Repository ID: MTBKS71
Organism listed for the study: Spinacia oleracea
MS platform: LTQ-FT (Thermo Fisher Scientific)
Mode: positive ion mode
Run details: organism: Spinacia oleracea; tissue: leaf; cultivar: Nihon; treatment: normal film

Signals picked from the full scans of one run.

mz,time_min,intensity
502.601,37.07,2.6e4
460.719,37.07,2.5e4
425.280,37.07,2.5e4
394.897,37.07,2.2e4
368.576,37.07,1.8e4
126.544,37.07,1.7e4
368.571,37.07,1.6e4
691.026,37.07,1.1e4
253.088,37.07,1.1e4
311.995,37.07,8.7e3
127.334,37.07,8.5e3
861.362,37.10,2.4e4
502.593,37.10,2.3e4
460.707,37.10,1.7e4
607.266,37.10,1.1e4
308.001,37.16,1.9e4
126.543,37.16,1.3e4
469.354,37.18,2.4e4
541.282,37.18,2.3e4
502.588,37.18,1.3e4
236.184,37.21,2.2e4
963.047,37.21,1.5e4
382.030,37.21,8.5e3
378.030,37.21,7.7e3
551.353,37.24,1.8e4
963.797,37.24,9.0e3
963.297,37.29,1.9e4
691.089,37.29,1.2e4
963.545,37.29,1.2e4
460.731,37.29,7.6e3
350.117,37.35,2.8e4
691.034,37.35,1.9e4
614.256,37.35,1.7e4
425.256,37.35,1.2e4
470.358,37.35,8.5e3
236.184,37.38,2.5e4
253.086,37.41,2.0e4
487.281,37.44,8.4e3
325.238,37.47,2.7e4
1095.567,37.47,2.4e4
973.576,37.47,1.6e4
1053.558,37.47,1.6e4
990.601,37.47,1.5e4
469.281,37.47,1.4e4
836.403,37.47,1.1e4
509.273,37.47,9.8e3
546.328,37.47,8.0e3
789.799,37.50,1.4e4
425.287,37.50,7.8e3
614.299,37.53,8.8e3
304.640,37.53,7.7e3
691.064,37.55,1.8e4
614.281,37.55,1.8e4
502.597,37.55,1.2e4
425.275,37.55,1.1e4
1105.679,37.55,1.1e4
368.573,37.55,8.0e3
182.160,37.58,8.1e3
691.075,37.61,1.9e4
1105.694,37.61,1.1e4
615.405,37.64,2.5e4
614.290,37.64,1.8e4
552.863,37.64,1.3e4
502.604,37.64,1.2e4
921.423,37.64,1.1e4
426.262,37.64,1.1e4
425.281,37.64,1.0e4
460.722,37.64,1.0e4
394.907,37.66,8.8e3
236.184,37.69,2.6e4
810.388,37.69,1.6e4
691.052,37.75,1.6e4
614.270,37.75,1.5e4
789.770,37.75,1.4e4
552.843,37.75,1.2e4
1105.662,37.75,9.5e3
502.588,37.75,9.1e3
425.269,37.75,8.6e3
1382.060,37.78,9.7e3
691.032,37.81,1.3e4
552.831,37.81,1.1e4
394.882,37.81,9.0e3
460.693,37.81,8.3e3
807.382,37.85,2.4e4
236.184,37.85,2.2e4
381.036,37.85,1.2e4
394.888,37.85,9.1e3
614.273,37.88,1.2e4
308.001,37.91,1.7e4
691.068,37.94,1.9e4
309.998,37.94,1.6e4
789.787,37.94,1.4e4
394.900,37.94,1.3e4
551.854,37.94,1.2e4
541.616,37.94,1.2e4
460.717,37.94,1.1e4
425.277,37.94,1.1e4
921.419,37.94,1.1e4
1105.692,37.94,1.0e4
304.640,37.94,7.9e3
552.854,37.96,1.5e4
614.290,37.96,1.5e4
614.280,37.99,1.8e4
502.596,37.99,1.0e4
460.711,37.99,9.9e3
691.039,38.02,1.3e4
614.261,38.02,1.2e4
552.836,38.02,1.0e4
789.750,38.02,9.7e3
951.550,38.04,2.3e4
238.139,38.04,1.5e4
1084.554,38.04,9.0e3
158.762,38.04,8.8e3
1048.053,38.04,7.8e3
253.086,38.07,1.1e4
691.053,38.10,1.8e4
502.587,38.10,1.1e4
394.891,38.10,1.1e4
425.266,38.10,1.1e4
460.705,38.10,1.1e4
368.566,38.10,8.0e3
552.847,38.12,1.7e4
789.773,38.12,1.4e4
1382.066,38.12,1.1e4
921.396,38.12,1.1e4
394.894,38.12,1.0e4
425.270,38.12,9.6e3
1431.453,38.15,2.2e4
1073.590,38.18,2.8e4
1431.788,38.18,1.9e4
403.139,38.18,7.8e3
1074.342,38.21,2.1e4
309.998,38.21,1.4e4
1105.664,38.21,9.5e3
552.861,38.24,1.6e4
394.904,38.24,1.2e4
502.602,38.24,1.1e4
1432.121,38.27,1.2e4
1073.340,38.27,1.0e4
614.297,38.33,1.7e4
691.082,38.33,1.6e4
789.804,38.33,1.3e4
552.868,38.33,1.3e4
502.609,38.33,1.1e4
394.907,38.33,1.1e4
921.435,38.33,1.1e4
460.726,38.33,9.4e3
425.286,38.33,9.2e3
368.584,38.33,8.0e3
812.421,38.36,1.1e4
1382.123,38.36,1.1e4
1105.714,38.36,9.2e3
435.251,38.39,1.3e4
552.887,38.39,1.1e4
789.831,38.39,8.9e3
394.923,38.39,8.9e3
696.418,38.42,1.8e4
359.077,38.42,8.5e3
614.285,38.45,1.7e4
460.715,38.45,1.1e4
502.596,38.45,1.0e4
425.279,38.45,9.6e3
661.381,38.45,8.1e3
691.066,38.48,1.8e4
551.854,38.48,1.2e4
921.411,38.48,1.1e4
368.573,38.48,7.8e3
608.285,38.52,9.8e3
614.310,38.52,7.8e3
460.718,38.55,8.4e3
470.358,38.61,9.2e3
552.828,38.64,1.5e4
394.880,38.64,1.1e4
309.998,38.67,1.7e4
460.708,38.67,8.0e3
425.264,38.67,7.8e3
614.261,38.70,1.3e4
552.838,38.70,1.1e4
502.581,38.70,8.1e3
394.885,38.70,7.6e3
460.700,38.73,7.6e3
691.053,38.76,1.8e4
614.276,38.76,1.6e4
552.848,38.76,1.3e4
789.773,38.76,1.1e4
425.272,38.76,1.0e4
378.030,38.76,7.6e3
394.895,38.79,1.0e4
614.287,38.85,1.2e4
394.905,38.85,7.7e3
541.282,38.89,2.9e4
308.001,38.89,1.6e4
691.072,38.89,1.6e4
552.859,38.89,1.1e4
253.086,38.89,8.1e3
189.017,38.89,7.7e3
620.365,38.92,2.5e4
452.278,38.92,9.7e3
423.275,38.92,9.7e3
614.301,38.95,1.6e4
552.872,38.95,1.4e4
394.913,38.95,1.1e4
502.613,38.95,1.0e4
236.184,38.97,2.7e4
1382.117,38.97,9.9e3
552.861,39.00,1.7e4
460.720,39.00,1.0e4
1126.602,39.00,7.7e3
614.269,39.03,1.8e4
520.268,39.03,1.2e4
502.584,39.03,1.1e4
425.268,39.03,1.0e4
394.893,39.03,1.0e4
518.314,39.03,9.9e3
490.293,39.03,9.7e3
304.640,39.03,8.4e3
809.397,39.06,2.2e4
502.592,39.06,9.3e3
460.710,39.06,8.7e3
789.795,39.09,1.7e4
502.602,39.09,1.2e4
921.425,39.12,1.1e4
394.910,39.12,8.7e3
541.282,39.17,2.5e4
309.998,39.20,1.6e4
517.338,39.20,1.2e4
366.337,39.20,9.7e3
378.030,39.20,7.9e3
394.892,39.23,9.6e3
502.586,39.23,9.0e3
747.506,39.26,2.6e4
764.533,39.26,1.5e4
621.272,39.26,1.5e4
789.780,39.26,1.5e4
394.896,39.26,1.0e4
541.616,39.26,1.0e4
691.039,39.29,9.2e3
253.086,39.29,8.7e3
729.495,39.32,1.2e4
382.030,39.32,9.0e3
1049.562,39.35,1.6e4
1399.082,39.35,9.1e3
1050.316,39.38,1.1e4
1399.750,39.38,8.8e3
1222.700,39.38,8.6e3
691.063,39.41,1.8e4
614.280,39.41,1.7e4
1211.615,39.41,1.4e4
585.328,39.41,1.4e4
552.854,39.41,1.3e4
845.542,39.41,1.2e4
625.321,39.41,1.2e4
921.407,39.41,1.2e4
1111.585,39.41,1.2e4
460.714,39.41,9.1e3
641.294,39.41,8.3e3
470.358,39.41,7.7e3
748.509,39.44,1.6e4
308.001,39.47,1.7e4
236.184,39.50,2.4e4
614.291,39.50,1.5e4
551.854,39.50,1.3e4
789.805,39.50,1.3e4
394.906,39.50,1.1e4
460.724,39.50,1.0e4
1049.311,39.53,7.9e3
541.282,39.56,2.3e4
552.875,39.56,1.2e4
1399.417,39.56,8.4e3
460.731,39.56,7.8e3
921.442,39.56,7.8e3
599.411,39.56,7.6e3
1049.814,39.59,2.0e4
394.910,39.59,1.0e4
502.611,39.59,9.3e3
394.894,39.68,7.8e3
614.281,39.71,2.1e4
552.854,39.71,1.7e4
789.783,39.71,1.6e4
394.899,39.71,1.4e4
502.596,39.71,1.2e4
460.713,39.71,1.2e4
253.086,39.71,9.1e3
368.572,39.71,8.8e3
691.064,39.74,2.2e4
921.409,39.74,1.2e4
1105.682,39.74,1.1e4
236.184,39.76,2.6e4
172.778,39.76,8.5e3
1469.428,39.79,2.4e4
1102.321,39.79,2.2e4
1126.603,39.79,2.1e4
394.908,39.79,1.4e4
259.162,39.79,1.4e4
425.285,39.79,1.4e4
1105.720,39.79,1.3e4
1141.662,39.79,1.2e4
1035.644,39.79,1.1e4
368.583,39.79,9.1e3
995.612,39.81,2.3e4
502.625,39.81,1.4e4
425.298,39.81,1.4e4
1382.146,39.81,1.2e4
239.146,39.81,1.2e4
394.922,39.81,1.1e4
368.592,39.81,8.3e3
172.778,39.81,7.6e3
691.103,39.84,2.6e4
614.316,39.84,2.4e4
614.299,39.84,2.0e4
552.886,39.84,1.9e4
955.582,39.84,1.9e4
789.810,39.84,1.7e4
378.030,39.84,9.9e3
337.274,39.84,9.4e3
1086.571,39.84,7.8e3
552.870,39.86,1.7e4
394.914,39.86,1.3e4
425.291,39.86,1.2e4
368.587,39.86,7.8e3
425.301,39.89,1.0e4
460.743,39.89,9.9e3
502.617,39.91,8.0e3
308.001,39.94,1.8e4
509.288,39.97,2.3e4
691.062,39.97,1.9e4
552.854,39.97,1.6e4
789.780,39.97,1.4e4
502.595,39.97,1.2e4
541.616,39.97,9.4e3
460.712,39.97,9.1e3
541.282,40.00,2.5e4
614.280,40.00,1.8e4
493.338,40.03,2.0e4
1263.667,40.03,1.5e4
475.327,40.03,1.2e4
677.373,40.03,1.1e4
1137.611,40.03,9.0e3
440.278,40.06,1.8e4
394.900,40.06,1.1e4
921.407,40.06,1.1e4
460.716,40.06,1.0e4
309.998,40.09,1.9e4
394.894,40.09,9.3e3
614.267,40.09,8.7e3
757.559,40.12,1.8e4
1382.079,40.12,1.1e4
449.267,40.15,2.2e4
552.871,40.18,1.3e4
502.607,40.18,1.0e4
368.580,40.18,8.3e3
343.267,40.21,7.6e3
373.129,40.24,1.2e4
614.303,40.24,9.0e3
614.273,40.27,1.2e4
425.282,40.31,9.7e3
308.001,40.34,1.7e4
381.036,40.37,1.1e4
541.616,40.40,8.6e3
425.261,40.40,8.0e3
236.184,40.43,2.6e4
460.700,40.43,1.0e4
502.579,40.43,9.4e3
793.403,40.45,3.0e4
439.358,40.45,1.5e4
921.386,40.48,1.3e4
394.890,40.48,1.3e4
1105.654,40.48,1.2e4
1270.691,40.54,2.4e4
239.146,40.54,2.3e4
691.048,40.54,2.0e4
614.267,40.54,1.8e4
309.998,40.54,1.6e4
789.765,40.54,1.6e4
342.337,40.54,1.6e4
552.842,40.54,1.5e4
159.433,40.54,1.3e4
1049.062,40.54,1.2e4
394.886,40.54,1.1e4
502.586,40.54,1.0e4
1086.569,40.54,9.6e3
460.705,40.56,1.0e4
1160.998,40.59,2.4e4
308.001,40.59,1.8e4
552.851,40.59,1.7e4
1161.333,40.59,1.2e4
394.897,40.59,1.1e4
1159.661,40.62,2.3e4
236.184,40.62,2.3e4
425.274,40.62,1.1e4
460.713,40.62,1.1e4
541.617,40.62,1.1e4
378.030,40.65,8.2e3
992.609,40.65,7.6e3
381.036,40.67,1.3e4
599.411,40.70,2.2e4
691.081,40.70,8.1e3
353.269,40.73,2.0e4
1105.671,40.73,1.1e4
502.599,40.73,1.1e4
